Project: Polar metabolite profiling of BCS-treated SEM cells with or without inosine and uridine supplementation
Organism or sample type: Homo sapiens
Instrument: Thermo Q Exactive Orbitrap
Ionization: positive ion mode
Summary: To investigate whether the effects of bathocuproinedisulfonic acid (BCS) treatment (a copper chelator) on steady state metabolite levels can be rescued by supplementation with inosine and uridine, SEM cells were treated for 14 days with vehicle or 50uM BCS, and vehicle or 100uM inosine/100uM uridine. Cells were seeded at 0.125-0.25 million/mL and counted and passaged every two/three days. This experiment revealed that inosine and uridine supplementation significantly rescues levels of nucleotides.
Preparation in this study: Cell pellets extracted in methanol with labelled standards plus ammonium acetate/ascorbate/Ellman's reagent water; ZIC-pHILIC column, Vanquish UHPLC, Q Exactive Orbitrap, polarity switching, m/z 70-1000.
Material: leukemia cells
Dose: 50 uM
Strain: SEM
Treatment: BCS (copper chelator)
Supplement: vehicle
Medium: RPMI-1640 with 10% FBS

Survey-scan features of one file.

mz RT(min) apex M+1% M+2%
221.096 0.09 1.0e5 - -
666.463 0.09 7.0e4 - -
723.512 0.11 9.4e4 - -
275.164 0.11 9.4e4 - -
338.358 0.13 1.0e5 - -
549.232 0.13 8.7e4 - -
351.160 0.13 8.6e4 - -
341.351 0.13 8.6e4 - -
248.222 0.13 8.2e4 - -
647.643 0.15 1.1e5 - -
680.432 0.15 1.1e5 - -
619.612 0.15 8.3e4 - -
75.074 0.15 8.2e4 - -
335.314 0.15 8.2e4 - -
420.116 0.17 1.0e5 - -
285.298 0.17 9.4e4 - -
212.143 0.17 8.3e4 - -
193.097 0.17 7.9e4 - -
519.181 0.17 7.4e4 - -
311.179 0.19 4.5e5 28 -
421.129 0.19 1.4e5 - -
174.128 0.19 1.0e5 - -
404.121 0.19 8.3e4 - -
537.192 0.21 7.2e5 38 -
167.154 0.21 1.4e5 - -
338.507 0.21 9.5e4 - -
124.039 0.21 6.9e4 - -
548.504 0.23 8.4e5 - -
181.170 0.23 2.4e5 - -
98.071 0.23 2.1e5 - -
255.100 0.23 1.4e5 - -
751.408 0.23 9.7e4 - -
156.077 0.23 7.9e4 - -
336.105 0.25 1.5e5 - -
271.115 0.25 1.4e5 - -
252.101 0.27 1.0e5 - -
283.078 0.29 8.4e5 20 -
153.139 0.29 8.2e4 - -
299.257 0.29 6.4e4 - -
85.076 0.31 3.3e5 - -
269.111 0.31 8.6e4 - -
195.186 0.33 1.4e5 - -
269.080 0.33 5.4e4 - -
750.405 0.35 1.7e5 - -
243.207 0.35 5.8e4 - -
267.083 0.37 4.4e5 - -
299.073 0.37 1.3e5 - -
223.217 0.37 1.0e5 - -
165.091 0.37 7.5e4 - -
588.423 0.37 6.4e4 - -
752.404 0.39 1.1e5 - -
475.414 0.39 9.5e4 - -
367.132 0.39 7.7e4 - -
140.082 0.41 1.2e5 - -
156.077 0.41 6.4e4 - -
222.112 0.41 5.9e4 - -
386.326 0.41 5.2e4 - -
330.336 0.43 2.6e5 28 -
272.098 0.43 1.5e5 - -
184.112 0.43 1.0e5 - -
550.510 0.43 9.6e4 - -
72.162 0.43 8.8e4 - -
251.000 0.43 6.7e4 - -
294.206 0.43 6.0e4 - -
120.044 0.43 6.0e4 - -
156.081 0.45 2.0e5 - -
154.050 0.45 4.9e4 - -
358.367 0.47 5.4e5 24 -
72.050 0.47 4.2e5 - -
246.242 0.47 3.9e5 - -
145.076 0.47 2.2e5 - -
620.490 0.47 1.4e5 - -
122.071 0.47 7.3e4 - -
139.112 0.47 6.9e4 - -
686.437 0.47 6.9e4 - -
173.137 0.47 6.8e4 - -
437.373 0.47 5.9e4 - -
218.211 0.49 2.4e5 - -
169.122 0.49 5.0e4 - -
326.253 0.51 4.6e4 - -
152.107 0.53 5.1e4 - -
524.303 0.53 4.2e4 - -
537.536 0.55 6.1e4 - -
295.153 0.55 6.1e4 - -
293.195 0.55 5.5e4 - -
224.164 0.55 5.3e4 - -
556.441 0.55 5.1e4 - -
196.170 0.55 4.8e4 - -
648.404 0.57 5.6e4 - -
244.932 0.57 5.0e4 - -
255.159 0.59 4.5e4 - -
549.507 0.63 3.5e5 - -
368.167 0.63 4.5e4 - -
619.525 0.65 6.8e4 - -
445.978 0.65 5.5e4 - -
263.081 0.67 1.9e5 - -
434.311 0.67 7.4e4 - -
243.206 0.67 7.1e4 - -
272.185 0.67 6.0e4 - -
370.279 0.67 6.0e4 - -
211.097 0.67 5.9e4 - -
185.117 0.67 4.9e4 - -
184.073 0.67 3.8e4 - -
621.494 0.69 5.5e4 - -
225.148 0.69 5.0e4 - -
90.091 0.69 4.9e4 - -
214.144 0.69 4.5e4 - -
257.222 0.69 4.1e4 - -
85.076 0.71 3.6e5 - -
416.264 0.71 5.1e4 - -
338.157 0.71 5.1e4 - -
154.086 0.71 4.9e4 - -
774.597 0.73 5.4e4 - -
647.502 0.75 1.1e5 - -
286.248 0.75 8.6e4 - -
648.518 0.75 6.9e4 - -
162.091 0.75 4.7e4 - -
200.128 0.77 7.6e4 - -
355.224 0.77 5.5e4 - -
298.127 0.77 4.5e4 - -
372.318 0.77 4.5e4 - -
222.112 0.77 4.2e4 - -
261.121 0.79 7.6e4 - -
326.305 0.79 6.0e4 - -
120.044 0.79 5.9e4 - -
179.107 0.79 5.8e4 - -
151.112 0.81 5.6e4 - -
182.118 0.81 5.5e4 - -
197.117 0.81 5.4e4 - -
768.551 0.81 5.2e4 - -
144.927 0.81 4.2e4 - -
133.079 0.83 5.2e4 - -
171.102 0.83 4.9e4 - -
228.159 0.85 6.0e4 - -
322.909 0.85 4.8e4 - -
647.401 0.87 9.6e4 - -
191.164 0.87 7.3e4 - -
285.289 0.87 5.0e4 - -
312.253 0.87 4.9e4 - -
125.096 0.89 5.8e4 - -
328.175 0.89 4.7e4 - -
338.320 0.89 4.4e4 - -
85.076 0.93 6.7e5 - -
170.081 0.93 4.3e4 - -
343.154 0.95 6.6e4 - -
154.086 0.95 5.6e4 - -
449.337 0.95 4.9e4 - -
224.164 0.95 4.4e4 - -
483.409 0.95 4.3e4 - -
184.073 0.97 6.1e4 - -
306.300 0.97 5.9e4 - -
227.175 0.97 5.1e4 - -
354.227 0.97 4.7e4 - -
186.112 0.97 4.1e4 - -
244.154 0.99 8.1e4 - -
117.102 0.99 6.5e4 - -
172.116 0.99 6.0e4 - -
366.321 0.99 5.9e4 - -
127.112 0.99 5.8e4 - -
656.581 0.99 4.4e4 - -
141.091 1.01 6.9e4 - -
844.434 1.01 6.3e4 - -
396.394 1.01 5.1e4 - -
245.174 1.01 4.4e4 - -
355.224 1.03 5.6e4 - -
81.070 1.03 5.2e4 - -
367.268 1.03 4.9e4 - -
97.065 1.03 4.2e4 - -
420.320 1.05 2.1e5 - -
533.388 1.05 8.1e4 - -
200.184 1.05 7.3e4 - -
154.050 1.05 5.5e4 - -
123.117 1.05 5.4e4 - -
113.071 1.05 4.9e4 - -
122.071 1.07 7.6e4 - -
302.244 1.07 5.9e4 - -
156.077 1.07 5.0e4 - -
370.279 1.09 6.1e4 - -
273.253 1.09 6.0e4 - -
188.176 1.09 5.7e4 - -
169.134 1.09 5.3e4 - -
277.179 1.09 5.0e4 - -
179.107 1.09 4.7e4 - -
253.179 1.09 4.3e4 - -
175.090 1.11 4.6e4 - -
556.441 1.13 6.0e4 - -
296.258 1.13 5.6e4 - -
196.126 1.13 4.9e4 - -
476.328 1.13 4.5e4 - -
222.112 1.13 4.2e4 - -
142.086 1.15 9.9e4 - -
88.112 1.15 9.0e4 - -
193.122 1.15 6.0e4 - -
294.227 1.15 5.4e4 - -
202.144 1.15 5.3e4 - -
600.467 1.15 5.3e4 - -
449.337 1.15 5.0e4 - -
682.421 1.15 4.8e4 - -
185.027 1.15 3.9e4 - -
200.201 1.17 7.0e4 - -
